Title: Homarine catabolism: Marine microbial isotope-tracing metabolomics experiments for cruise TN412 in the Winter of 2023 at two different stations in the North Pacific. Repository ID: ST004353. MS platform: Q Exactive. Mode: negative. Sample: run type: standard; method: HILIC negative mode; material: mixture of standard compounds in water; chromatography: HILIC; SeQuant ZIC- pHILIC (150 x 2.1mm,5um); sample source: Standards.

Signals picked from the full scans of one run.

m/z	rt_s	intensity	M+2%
173.046	610	1.6e5	-
183.067	610	1.6e5	-
104.024	610	1.5e5	-
107.037	610	1.4e5	-
174.078	610	1.3e5	-
191.093	610	1.3e5	-
213.089	610	1.2e5	-
94.040	610	9.9e4	-
84.027	610	9.6e4	-
211.073	610	9.6e4	-
136.891	610	9.1e4	-
151.050	610	8.5e4	-
84.044	610	7.6e4	-
242.104	610	7.6e4	-
179.057	610	7.5e4	-
149.082	610	7.3e4	-
229.084	610	6.7e4	-
199.062	610	6.6e4	-
125.071	610	6.0e4	-
103.029	610	5.8e4	-
197.083	610	5.4e4	-
85.040	610	4.7e4	-
251.105	610	4.5e4	-
204.089	611	1.0e5	-
152.082	611	6.3e4	-
154.061	611	6.1e4	-
256.947	611	4.6e4	-
198.078	612	2.0e5	-
61.036	612	7.0e4	-
131.060	612	4.5e4	-
189.078	613	2.4e5	-
131.043	614	5.9e4	-
61.004	614	5.8e4	-
322.919	614	4.7e4	-
180.077	616	5.1e4	-
150.066	616	5.0e5	-
107.024	616	4.3e5	-
186.078	616	3.9e5	-
124.051	616	3.6e5	-
138.066	616	3.1e5	-
67.029	616	2.3e5	-
99.019	616	1.9e5	-
152.046	616	1.5e5	-
146.054	616	8.6e4	-
132.019	616	7.5e4	-
178.062	616	7.4e4	-
199.073	616	7.2e4	-
137.054	616	6.8e4	-
205.073	616	6.5e4	-
146.046	616	6.4e4	-
287.078	616	6.4e4	-
241.084	616	5.6e4	-
108.032	616	4.9e4	-
187.073	616	4.8e4	-
160.070	616	4.7e4	-
170.047	616	4.6e4	-
157.011	616	4.4e4	-
223.073	616	4.4e4	-
111.019	617	1.6e5	-
216.124	617	1.6e5	-
84.019	617	1.5e5	-
228.089	617	9.6e4	-
222.098	617	7.3e4	-
215.093	617	6.0e4	-
83.013	617	5.6e4	-
126.030	617	5.2e4	-
177.041	617	5.2e4	-
211.912	618	6.3e4	-
260.114	618	6.3e4	-
61.017	619	4.3e5	-
135.019	619	5.5e4	-
161.046	621	1.6e5	-
134.035	622	4.6e5	-
97.040	622	2.3e5	-
108.056	622	1.8e5	-
123.067	622	7.0e4	-
129.030	622	4.8e4	-
185.046	622	4.4e4	-
109.051	623	4.4e4	-
151.070	624	5.1e4	-
61.017	625	2.9e5	-
239.105	625	7.6e4	-
61.036	625	6.6e4	-
132.039	625	4.7e4	-
144.102	627	7.3e4	-
122.035	628	5.0e5	-
111.055	628	4.0e5	-
76.987	628	3.1e5	-
121.040	628	3.0e5	-
149.046	628	2.6e5	-
165.077	628	1.7e5	-
94.029	628	1.4e5	-
152.046	628	1.3e5	-
108.039	628	1.2e5	-
138.030	628	1.1e5	-
188.094	628	9.1e4	-
165.041	628	8.4e4	-
149.054	628	6.8e4	-
256.236	628	4.5e4	-
207.088	628	4.4e4	-
137.071	629	5.0e4	-
218.105	629	4.9e4	-
146.024	629	4.9e4	-
125.035	631	1.9e5	-
76.003	631	1.2e5	-
96.008	631	9.6e4	-
148.062	631	7.8e4	-
110.024	631	7.5e4	-
405.097	631	6.2e4	-
164.065	631	6.0e4	-
119.043	631	5.8e4	-
203.057	631	5.5e4	-
180.077	631	4.6e4	-
113.060	631	4.4e4	-
86.024	632	3.2e5	-
119.060	632	1.6e5	-
119.024	632	1.5e5	-
216.089	632	1.5e5	-
184.062	632	1.3e5	-
133.059	632	1.3e5	-
166.062	632	1.1e5	-
174.078	632	1.1e5	-
122.071	632	1.0e5	-
174.066	632	1.0e5	-
151.062	632	8.5e4	-
137.046	632	7.4e4	-
182.047	632	6.9e4	-
158.035	632	6.5e4	-
201.089	632	6.3e4	-
135.019	632	6.0e4	-
125.071	632	5.6e4	-
135.038	632	4.7e4	-
137.054	632	4.4e4	-
134.046	634	6.5e4	-
172.070	634	5.8e4	-
100.003	634	5.6e4	-
146.046	634	5.1e4	-
214.082	635	1.4e5	-
61.115	636	2.0e5	-
97.003	637	3.6e5	-
114.030	637	7.1e4	-
61.036	637	5.9e4	-
175.062	639	3.0e5	-
193.073	639	9.3e4	-
211.912	639	6.2e4	-
182.047	639	5.4e4	-
141.066	639	4.4e4	-
129.055	639	4.4e4	-
171.067	640	5.0e5	-
147.067	640	4.4e5	-
90.009	640	4.3e5	-
107.024	640	3.6e5	-
144.056	640	3.4e5	-
162.067	640	3.3e5	-
186.078	640	3.2e5	-
93.008	640	2.9e5	-
146.071	640	2.7e5	-
177.078	640	2.7e5	-
189.078	640	2.6e5	-
172.062	640	2.3e5	-
198.078	640	2.1e5	-
202.073	640	2.0e5	-
190.073	640	1.9e5	-
187.062	640	1.9e5	-
210.078	640	1.6e5	-
184.062	640	1.6e5	-
146.035	640	1.6e5	-
173.046	640	1.2e5	-
158.046	640	1.2e5	-
201.078	640	1.2e5	-
142.040	640	1.1e5	-
158.072	640	8.8e4	-
169.051	640	8.8e4	-
199.073	640	8.2e4	-
200.057	640	8.2e4	-
211.073	640	8.0e4	-
93.045	640	7.6e4	-
243.100	640	7.5e4	-
122.071	640	6.6e4	-
176.046	640	6.5e4	-
199.062	640	6.4e4	-
215.093	640	6.0e4	-
242.104	640	5.9e4	-
154.061	640	5.3e4	-
108.032	640	4.8e4	-
93.028	640	4.7e4	-
251.105	640	4.4e4	-
149.035	640	4.4e4	-
89.013	641	2.1e5	-
237.089	641	6.9e4	-
132.019	641	5.7e4	-
224.094	641	5.4e4	-
155.036	642	8.3e4	-
121.059	642	6.4e4	-
151.051	642	6.1e4	-
158.054	642	5.4e4	-
226.074	642	4.9e4	-
238.949	643	7.8e4	-
192.972	643	4.7e4	-
169.098	646	5.0e4	-
256.947	648	6.4e4	-
61.036	648	7.0e4	-
123.055	650	5.1e5	-
108.019	650	3.9e5	-
98.035	650	1.4e5	-
115.029	650	1.0e5	-
93.045	650	8.2e4	-
132.019	650	7.9e4	-
158.035	650	6.5e4	-
93.028	650	5.8e4	-
172.070	650	4.8e4	-
237.089	650	4.7e4	-
240.034	651	4.6e4	-
142.050	652	3.6e5	-
200.041	652	7.7e4	-
61.027	652	7.5e4	-
142.962	652	4.4e4	-
195.906	653	6.3e4	-
85.028	654	4.3e5	-
182.043	654	7.9e4	-
116.071	655	1.2e5	-
63.999	655	9.1e4	-
61.005	655	5.6e4	-
243.036	657	1.2e5	-
204.059	657	7.4e4	-
225.038	658	1.1e5	-
99.008	658	1.0e5	-
203.093	658	6.9e4	-
302.982	658	5.1e4	-
122.071	658	4.4e4	-
130.040	659	4.9e5	-
131.035	659	4.9e5	-
134.035	659	4.7e5	-
118.040	659	4.1e5	-
171.067	659	4.0e5	-
159.067	659	3.1e5	-
90.009	659	2.6e5	-
144.056	659	1.8e5	-
89.013	659	1.7e5	-
94.003	659	7.1e4	-
193.073	659	6.8e4	-
283.029	659	6.7e4	-
169.051	659	6.4e4	-
196.062	659	5.5e4	-
301.027	660	4.7e4	-
188.094	660	4.5e4	-
84.027	660	4.5e4	-
76.990	661	3.3e5	-
118.926	661	5.3e4	-
212.236	661	5.2e4	-
76.987	662	1.7e5	-
217.072	662	5.8e4	-
61.017	663	3.8e5	-
99.925	663	7.0e4	-
256.236	663	5.2e4	-
61.027	664	6.8e4	-
148.062	664	4.4e4	-
120.056	665	4.6e5	-
115.075	665	2.1e5	-
114.933	665	8.2e4	-
61.036	665	5.7e4	-
194.905	668	2.9e5	-
118.050	668	2.4e5	-
158.030	669	5.4e4	-
188.954	672	5.1e4	-
250.093	675	1.0e5	-
120.056	675	4.5e5	-
92.024	675	4.2e5	-
145.051	675	3.9e5	-
121.051	675	3.8e5	-
105.045	675	3.5e5	-
68.013	675	3.3e5	-
131.035	675	3.1e5	-
148.051	675	3.0e5	-
118.040	675	3.0e5	-
136.051	675	2.9e5	-
82.029	675	2.8e5	-
134.035	675	2.7e5	-
133.051	675	2.6e5	-
171.067	675	2.5e5	-
163.062	675	2.4e5	-
157.051	675	2.3e5	-
122.035	675	2.2e5	-
150.066	675	2.2e5	-
95.024	675	2.0e5	-
90.009	675	2.0e5	-
159.067	675	1.9e5	-
107.024	675	1.9e5	-
93.008	675	1.8e5	-
110.035	675	1.8e5	-
175.062	675	1.7e5	-
147.067	675	1.7e5	-
162.067	675	1.5e5	-
121.040	675	1.2e5	-
177.078	675	1.1e5	-
149.046	675	1.0e5	-
198.078	675	9.6e4	-
133.040	675	7.9e4	-
216.089	675	7.2e4	-
158.046	675	7.1e4	-
161.046	675	6.8e4	-
120.019	675	6.8e4	-
201.078	675	6.7e4	-
165.077	675	6.6e4	-
135.055	675	6.4e4	-
162.078	675	6.2e4	-
183.067	675	6.2e4	-
152.046	675	5.6e4	-
164.046	675	5.3e4	-
79.029	675	4.9e4	-
166.061	675	4.8e4	-
130.040	677	3.7e5	-
89.023	677	1.9e5	-
66.008	677	1.9e5	-
144.056	677	1.7e5	-
186.078	677	1.6e5	-
108.019	677	1.4e5	-
172.062	677	1.3e5	-
108.056	677	1.0e5	-
238.949	677	7.3e4	-
202.073	677	7.2e4	-
198.956	677	6.9e4	-
190.073	677	6.6e4	-
184.062	677	6.6e4	-
161.083	677	6.5e4	-
174.078	677	6.5e4	-
135.067	677	6.0e4	-
200.094	677	5.6e4	-
191.093	677	5.2e4	-
210.078	677	5.1e4	-
95.060	677	4.6e4	-
115.003	677	1.9e5	-
174.974	678	4.4e4	-
122.035	679	1.0e5	-
132.983	683	4.2e5	-
80.964	683	4.0e5	-
132.056	686	2.2e5	-
154.061	687	4.8e5	-
107.035	687	3.7e5	-
130.050	687	3.0e5	-
162.066	687	4.6e4	-
154.947	688	6.0e4	-
194.042	688	4.9e4	-
118.050	689	3.0e5	-
115.039	689	8.9e4	-
211.912	689	5.8e4	-
61.017	690	4.6e5	-
212.236	690	4.7e4	-
61.001	694	3.3e5	-
117.018	694	3.6e5	-
218.067	694	1.8e5	-
121.028	694	1.2e5	-
258.047	694	6.5e4	-
135.970	694	5.0e4	-
172.957	695	1.2e5	-
170.041	695	6.7e4	-
240.049	696	4.6e4	-
318.096	697	3.7e5	-
130.061	697	1.9e5	-
143.555	697	1.2e5	-
78.958	697	6.4e4	-
92.024	698	5.0e5	-
171.006	698	4.9e5	-
68.013	698	4.5e5	-
148.051	698	3.7e5	-
82.040	698	3.6e5	-
120.056	698	3.5e5	-
105.045	698	3.4e5	-
131.035	698	3.2e5	-
130.040	698	3.1e5	-
121.051	698	3.1e5	-
122.035	698	2.9e5	-
81.045	698	2.8e5	-
150.066	698	2.7e5	-
134.035	698	2.5e5	-
95.024	698	2.4e5	-
123.055	698	2.4e5	-
107.024	698	2.3e5	-
124.051	698	2.1e5	-
111.055	698	2.0e5	-
159.067	698	1.9e5	-
97.040	698	1.4e5	-
162.067	698	1.3e5	-
121.040	698	1.3e5	-
256.096	698	1.2e5	-
93.008	698	1.2e5	-
94.029	698	6.3e4	-
197.021	699	1.1e5	-
310.090	699	7.5e4	-
91.029	702	3.8e5	-
65.013	703	3.1e5	-
92.024	703	2.2e5	-
82.040	703	2.2e5	-
117.928	703	1.6e5	-
61.027	703	6.6e4	-
151.039	703	5.9e4	-
95.975	704	9.0e4	-
76.990	706	3.7e5	-
129.091	706	8.8e4	-
211.912	707	4.7e4	-
